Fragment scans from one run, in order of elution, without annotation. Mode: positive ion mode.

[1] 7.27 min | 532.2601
LARGE: [107.051 107.978 116.018 129.172 143.019 144.023 161.024 170.839 178.073 184.891 192.019 219.880 260.023 294.157 387.187 403.199 487.322 496.809 530.358]
SMALL: [374.339]

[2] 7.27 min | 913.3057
LARGE: [399.209 400.210]
SMALL: [156.138 170.962 243.071 243.944 245.086 256.938 265.968 272.014 287.016 323.097 326.339 346.195 347.800 382.327 399.073 399.282 401.214 402.202 456.163 467.914 533.185 537.218 537.398 662.335 743.446 794.630 911.581]

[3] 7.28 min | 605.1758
LARGE: [223.145 235.015 311.202 362.195 364.202 537.394 538.398 539.394 539.432]
SMALL: [116.931 181.002 184.973 205.940 247.097 261.019 268.933 297.231 323.175 331.120 342.328 342.848 371.182 390.048 391.310 398.306 401.134 440.778 463.208 472.264 476.447 517.380 519.324 540.388 568.352 602.452 603.422]

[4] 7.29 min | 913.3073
LARGE: [399.208]
SMALL: [148.110 158.967 186.122 188.153 192.227 240.299 248.148 260.116 285.306 328.057 342.793 354.293 358.316 395.721 397.326 398.235 398.736 399.046 400.215 401.211 403.267 403.319 406.094 441.796 481.107 537.405 539.436 539.473 554.259 600.188 634.353 732.212 910.471 911.606 911.660]

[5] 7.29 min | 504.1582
LARGE: [105.031 139.971 147.078 148.928 162.129 178.134 180.142 184.894 185.003 185.892 190.116 217.098 218.128 224.279 236.129 273.184 283.691 301.145 303.159 339.056 342.192 368.278 377.192 388.234 390.201 392.205 439.164 442.494 444.125 444.322 464.190 486.360 496.206 501.340 501.376 502.389]

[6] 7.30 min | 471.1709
LARGE: [116.055 162.941 172.117 174.112 193.853 223.077 299.097 325.714 332.172 335.288 357.194 368.350 386.186 397.124 413.264 454.800 469.384]

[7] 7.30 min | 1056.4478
LARGE: [537.394 538.398 539.394]
SMALL: [540.397]

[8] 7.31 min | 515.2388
LARGE: [115.022 143.017 161.027]
SMALL: [105.001 105.031 111.144 111.874 115.864 116.025 117.016 119.015 128.172 133.032 139.900 140.145 143.055 144.021 145.012 145.043 306.111 513.286]

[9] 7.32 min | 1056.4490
LARGE: [537.393 538.396 539.395]
SMALL: [540.393]

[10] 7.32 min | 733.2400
LARGE: [133.998 189.093 233.076 233.118 234.077 237.089 239.079 249.100 256.087 261.074 269.100 279.077 297.091 338.927 355.057 369.187 402.256 409.292 449.189 514.870 530.679 537.401 538.391 561.341 562.357 563.367 589.455 623.373 639.819 673.419 673.477 674.450 698.949 699.971 727.910 731.533]

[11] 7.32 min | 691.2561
LARGE: [109.064 173.092 175.035 183.048 207.970 224.890 230.921 236.736 237.104 252.877 265.916 270.971 279.157 307.227 311.230 311.301 334.890 356.194 379.216 397.207 411.272 433.754 463.200 481.238 497.280 537.382 539.393 543.255 571.429 576.337 603.415 605.408 607.422 609.433 689.228 689.421]

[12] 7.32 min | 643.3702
LARGE: [118.999 121.017 137.014 138.007 153.009 172.014 173.131 216.140 284.262 389.176 389.283 392.307 411.167 487.330 537.398 538.770 559.119 573.660 606.384 621.243 640.416 640.952 641.320 641.428]
SMALL: [132.097 138.986 173.016 242.935 283.272 311.294 365.224 373.302 391.297 606.902 608.873 627.933]

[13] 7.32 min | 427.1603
LARGE: [100.041 124.977 158.970 207.024 213.093 311.294 311.322 340.354 341.059 353.659 371.159 374.703 385.158 424.461 425.286]
SMALL: [195.179 299.755]

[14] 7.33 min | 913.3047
LARGE: [399.215 537.395]
SMALL: [137.043 142.941 179.034 194.110 224.998 258.879 312.830 313.048 338.173 345.839 358.177 369.788 393.179 400.131 400.171 400.219 401.203 402.216 403.755 416.800 420.187 471.892 510.971 557.473 571.317 670.165 673.730 691.461 745.461 841.406 843.098 909.587 911.491 911.605]

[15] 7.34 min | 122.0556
LARGE: [106.064 107.076]

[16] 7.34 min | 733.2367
LARGE: [110.054 162.906 197.074 199.083 216.933 220.069 222.996 226.939 233.081 233.133 243.074 255.085 279.090 292.892 293.178 294.939 297.083 297.145 335.218 353.169 364.194 369.057 372.195 373.140 397.214 409.405 449.222 480.295 536.392 561.337 563.355 618.398 669.350 677.474 714.669 731.527]

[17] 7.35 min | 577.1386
LARGE: [166.880 168.935 222.952 222.999 224.881 240.951 242.978 243.956 244.964 247.237 269.864 284.875 318.175 385.138 406.229 409.144 411.150 412.139 438.800 501.371 574.403 575.418]
SMALL: [186.951 351.723 390.291 407.928 415.301 533.327 574.441]

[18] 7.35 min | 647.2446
LARGE: [100.877 101.051 109.098 121.014 137.011 139.009 154.007 170.150 190.121 233.082 234.207 239.235 243.180 276.152 288.166 309.876 309.911 313.259 379.173 392.319 431.857 440.942 462.287 515.263 537.392 558.468 561.387 568.020 602.402 605.352 609.295 612.424 623.710 637.162 644.463 645.443]

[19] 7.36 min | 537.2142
LARGE: [117.017 129.981 144.964 155.069 215.096 216.980 285.006 286.052 290.774 324.970 326.112 327.098 339.154 340.174 343.851 362.961 365.201 369.099 369.209 369.263 371.196 374.433 377.215 419.175 438.392 460.799 463.400 466.426 481.019 487.857 495.248 505.492 509.910 510.229 513.615 526.318]

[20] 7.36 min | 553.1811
LARGE: [105.075 184.894 208.030 225.042 225.078 243.031 245.108 265.011 266.991 276.168 285.006 356.055 373.905 377.977 420.215 457.204 515.312 550.621 550.688 551.353 551.607 551.638]
SMALL: [187.084 298.350 547.005 551.487]

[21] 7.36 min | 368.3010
LARGE: [167.145 170.187 172.090 172.937 243.844 269.982 324.326 325.326 327.184 349.926]
SMALL: [228.122 261.881]

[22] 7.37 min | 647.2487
LARGE: [121.019 122.022 130.158 137.010 138.999 153.006 154.007 171.019 184.899 217.083 245.127 250.853 257.098 283.262 289.120 309.102 313.298 319.173 365.197 390.130 391.290 393.293 401.246 477.407 533.290 537.361 537.426 545.809 561.401 562.384 563.891 577.446 591.757 610.372 641.833 643.412]

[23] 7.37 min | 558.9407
LARGE: [140.137 177.108 218.907 226.089 226.948 238.931 281.045 287.063 359.058 480.731 481.251 496.028 514.676 518.358 519.568 526.441 552.394 556.392 557.436]
SMALL: [482.911 516.117 516.913]

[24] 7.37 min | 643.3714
LARGE: [121.015 128.061 130.162 137.006 138.009 155.020 184.889 244.915 263.859 264.924 283.263 306.135 309.130 337.108 371.166 373.291 391.307 397.178 408.294 419.277 444.317 455.312 527.405 537.398 538.400 547.736 555.270 561.426 576.380 606.876 640.347 640.420 641.362 641.430]
SMALL: [257.117 393.321]

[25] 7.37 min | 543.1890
LARGE: [155.096 156.948 160.933 162.937 164.934 181.087 181.948 182.935 195.062 218.978 220.977 222.987 234.954 239.950 247.018 250.963 251.001 254.968 291.066 329.102 331.102 332.124 346.139 403.182 409.135 513.354 528.219 540.354 540.393 540.855 541.358 541.393]
SMALL: [202.966 245.005 273.792 329.160]

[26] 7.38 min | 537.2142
LARGE: [113.134 137.091 158.092 184.889 197.158 198.987 208.136 211.110 219.992 228.089 234.995 260.161 271.056 274.089 297.340 303.290 340.089 346.887 369.209 370.210 370.218 451.998 453.654 455.385 474.182 476.955 498.314 499.732 506.822 509.083 517.583 519.759 521.498 530.623 535.307 535.580]

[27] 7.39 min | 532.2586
LARGE: [103.981 105.004 107.043 132.986 133.039 140.144 143.019 157.985 161.025 184.059 184.886 221.119 247.237 290.170 329.117 389.273 427.320 453.370 463.190]
SMALL: [244.949 329.734 329.803 331.326 356.818 377.211 419.241 468.987]

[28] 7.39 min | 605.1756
LARGE: [274.139 430.224 537.394 538.398 603.363 603.446]
SMALL: [121.067 133.099 142.962 145.066 150.096 159.075 160.933 173.099 180.988 184.126 201.128 214.052 219.128 228.138 235.751 244.255 246.153 249.137 292.204 385.181 431.245 466.718 484.326 539.398 542.354 544.350 574.317 602.359 603.077 603.404]

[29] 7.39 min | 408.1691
LARGE: [97.026 105.069 133.037 135.004 138.051 145.000 148.111 155.052 176.108 222.111 223.109 250.172 251.177 298.347 392.386]
SMALL: [136.082 206.903 274.179]

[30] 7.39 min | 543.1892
LARGE: [328.114 329.102 540.355 540.395 540.853 541.384]
SMALL: [101.879 132.943 151.940 162.939 163.928 172.153 180.956 184.883 185.113 197.936 207.069 216.986 220.982 222.987 231.962 234.954 238.949 243.083 254.964 259.019 289.083 306.135 330.103 331.131 332.120 401.127 403.143 509.159 510.840 541.342]

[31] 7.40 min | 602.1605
LARGE: [200.146 256.132 274.139 292.157 537.395 542.354]
SMALL: [133.057 138.119 152.055 152.104 156.206 158.969 165.981 173.050 179.002 197.021 201.124 204.073 209.088 229.007 229.124 233.848 246.149 265.135 275.142 293.152 300.075 402.404 430.226 450.285 486.280 490.269 517.389 539.379 561.356 580.017]

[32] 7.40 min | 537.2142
LARGE: [369.202 371.211]
SMALL: [107.000 134.118 162.918 167.011 189.825 212.164 222.886 227.101 230.286 241.999 242.051 291.953 296.154 304.921 324.924 346.724 353.059 381.184 390.162 396.794 400.832 410.763 412.087 413.409 423.249 426.666 426.728 462.660 479.101 487.858 489.860 530.216 534.319 535.306]

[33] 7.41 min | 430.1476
LARGE: [108.046 217.115 226.939 271.154 301.200 306.132 311.244 311.302 312.313 315.380 318.172 319.175 320.701 337.061 400.151 403.235 427.299 427.332 428.357]
SMALL: [247.901 373.382]

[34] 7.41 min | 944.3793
LARGE: [430.291 537.391]
SMALL: [134.028 149.129 158.962 226.952 256.731 273.269 286.999 291.120 318.161 319.160 324.192 343.209 356.961 358.169 359.209 368.808 383.012 403.826 411.219 429.255 430.139 431.192 431.294 432.301 433.323 433.389 435.269 538.390 539.393 539.409 661.316 713.063 830.524 941.620]

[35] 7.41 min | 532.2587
LARGE: [97.950 115.023 119.087 120.068 120.092 126.071 133.037 139.072 143.017 144.015 161.021 192.922 193.127 213.991 219.179 244.840 245.127 332.095 375.184 419.245 429.305 433.161 475.288 489.406 529.460]
SMALL: [199.153 226.074 301.207 349.279 371.170 403.287 411.284 430.279 458.393 509.178 529.419]

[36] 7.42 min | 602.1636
LARGE: [246.143 537.388]
SMALL: [146.063 151.034 159.005 173.126 174.130 176.105 179.012 179.871 187.074 194.996 201.124 218.157 219.143 228.140 229.124 233.973 239.082 256.139 265.138 274.140 292.155 301.200 365.226 385.177 394.205 430.213 431.213 482.320 483.318 496.490 538.404 542.343 576.375 577.948]

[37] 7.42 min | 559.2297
LARGE: [107.965 126.092 133.087 177.113 251.193 255.234 279.147 282.278 301.209 302.216 302.743 328.049 329.102 372.099 375.223 384.061 385.126 387.129 427.229 428.234 473.349 475.192 486.715 502.205 515.453 518.444 523.427 545.345 555.857 556.355 557.350 557.435 557.482]
SMALL: [304.199 474.334 475.323]

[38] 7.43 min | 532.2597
LARGE: [115.021 143.014]
SMALL: [105.000 107.020 107.053 133.025 139.114 144.995 151.080 161.028 189.102 204.144 209.992 216.980 221.127 235.162 302.213 311.065 369.210 385.160 420.113 423.203 426.308 445.290 451.321 456.332 458.409 476.316 517.334 529.359 529.391 529.423 530.302 530.380]

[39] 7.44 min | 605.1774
LARGE: [537.391 538.397 603.414]
SMALL: [101.883 103.015 150.125 155.002 161.084 165.989 166.145 201.127 216.842 247.140 287.127 326.198 362.180 369.216 375.940 383.218 389.195 391.196 409.284 410.283 419.192 431.250 446.337 492.285 501.192 503.467 517.384 537.246 539.388 542.339 547.317 549.400 602.357]

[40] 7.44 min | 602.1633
LARGE: [194.997 274.159 537.391 538.388]
SMALL: [173.128 177.092 179.007 179.999 192.146 200.988 201.121 205.129 215.014 226.951 228.129 250.808 265.962 267.089 275.137 292.147 313.280 368.334 391.164 397.190 399.276 409.261 491.288 494.841 529.382 541.350 542.349 545.377 584.570 597.455 599.680 600.372]

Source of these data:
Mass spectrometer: maXis
Preparation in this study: Compounds diluted from 10 mM DMSO stock into methanol to 10 µM; Kinetex C18 column, 7 min water-acetonitrile gradient with 0.1% formic acid, Bruker maXis qTOF, positive ESI, data-dependent MS/MS.
Extract: methanol
Method: Bruker maXis qTOF, C18, positive ESI, data-dependent MS/MS
Material: 3-Methoxy-dictamnine-4-(2,3,4-trimethoxy)-benzoic acid
Run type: standard
Study: Pretwick Phytochemical Library (NIH)
Accession: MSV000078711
